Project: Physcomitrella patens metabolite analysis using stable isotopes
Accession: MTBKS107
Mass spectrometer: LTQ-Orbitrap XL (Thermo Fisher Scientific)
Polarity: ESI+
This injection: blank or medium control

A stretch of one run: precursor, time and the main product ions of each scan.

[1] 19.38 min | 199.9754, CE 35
- 74.1996|6
- 100.1525|2
- 158.9393|100
- 176.9816|4

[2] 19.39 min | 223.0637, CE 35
- 195.1081|2
- 205.2197|2
- 207.1343|100
- 209.1041|12

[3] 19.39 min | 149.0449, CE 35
- 93.0978|1
- 121.1213|3
- 133.0320|100

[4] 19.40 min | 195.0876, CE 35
- 111.1517|3
- 133.9864|4
- 138.0578|27
- 139.1557|93
- 151.1327|2
- 152.1909|6
- 154.9651|100
- 159.8710|2
- 173.0256|1
- 178.0136|7
- 179.1011|7

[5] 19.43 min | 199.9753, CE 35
- 74.0790|6
- 100.2072|2
- 158.9791|100
- 176.7952|3

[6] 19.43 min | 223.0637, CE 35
- 195.1579|2
- 205.1975|4
- 207.0845|100
- 208.2139|2
- 209.0901|10

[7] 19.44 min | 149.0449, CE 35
- 121.1405|3
- 131.1467|1
- 133.0352|100

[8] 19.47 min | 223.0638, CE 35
- 182.0577|1
- 195.1254|3
- 205.1510|3
- 207.1170|100
- 207.9711|2
- 209.1106|12

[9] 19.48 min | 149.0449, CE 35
- 121.1239|4
- 130.9832|1
- 133.0245|100

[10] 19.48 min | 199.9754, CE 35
- 74.1018|6
- 158.9927|100
- 176.9429|3

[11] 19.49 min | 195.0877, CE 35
- 90.0776|1
- 111.1187|3
- 133.1019|1
- 138.0809|32
- 139.0544|100
- 151.1283|2
- 152.0561|2
- 155.0870|86
- 159.9219|2
- 164.1447|1
- 168.0216|1
- 172.9467|2
- 178.0810|7
- 179.1743|3

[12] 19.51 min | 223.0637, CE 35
- 195.1549|2
- 205.1954|4
- 207.0505|100
- 207.8765|2
- 209.1512|12

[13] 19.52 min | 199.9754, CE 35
- 100.1299|2
- 158.9545|100
- 176.8434|4

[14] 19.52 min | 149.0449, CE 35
- 121.1374|4
- 133.0580|100

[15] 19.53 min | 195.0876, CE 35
- 89.0974|2
- 111.1049|2
- 138.0943|39
- 139.1679|98
- 151.0618|3
- 152.1852|4
- 155.0529|100
- 159.9912|2
- 163.1982|2
- 164.1610|2
- 173.0907|3
- 175.8119|2
- 178.0322|13
- 179.1457|5

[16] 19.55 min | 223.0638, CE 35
- 195.2161|2
- 205.1081|3
- 207.0806|100
- 207.9733|2
- 209.0721|11

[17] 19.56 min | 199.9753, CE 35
- 100.1155|2
- 158.9547|100
- 176.9533|3

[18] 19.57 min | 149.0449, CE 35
- 121.1367|2
- 133.0204|100

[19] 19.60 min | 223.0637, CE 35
- 195.1745|2
- 205.0919|2
- 207.1022|100
- 208.1740|2
- 209.1436|12

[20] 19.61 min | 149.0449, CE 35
- 107.1406|1
- 133.0386|100

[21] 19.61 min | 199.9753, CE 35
- 74.1607|7
- 100.1711|3
- 158.9404|100
- 176.8541|3

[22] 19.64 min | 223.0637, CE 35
- 195.1949|2
- 205.2526|1
- 207.0936|100
- 208.0550|2
- 209.1196|10

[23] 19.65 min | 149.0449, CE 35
- 93.0609|1
- 107.1032|1
- 121.1193|3
- 131.1034|1
- 133.0266|100

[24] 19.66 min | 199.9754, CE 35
- 74.0882|6
- 158.9536|100
- 176.8517|3

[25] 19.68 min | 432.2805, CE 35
- 386.0957|2
- 413.0880|1
- 414.1781|3
- 415.2577|100
- 416.2136|16

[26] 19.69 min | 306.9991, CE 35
- 261.0419|1
- 265.8242|100
- 289.2598|2

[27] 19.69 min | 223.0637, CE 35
- 195.1602|1
- 205.2621|3
- 207.0847|100
- 208.0180|1
- 209.1318|12

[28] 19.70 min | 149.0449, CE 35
- 121.1540|4
- 133.0233|100

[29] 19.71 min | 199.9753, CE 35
- 74.1531|7
- 100.1545|3
- 159.0479|100
- 176.9769|3

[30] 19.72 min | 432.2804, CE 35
- 386.0329|1
- 415.1918|100
- 416.2163|14
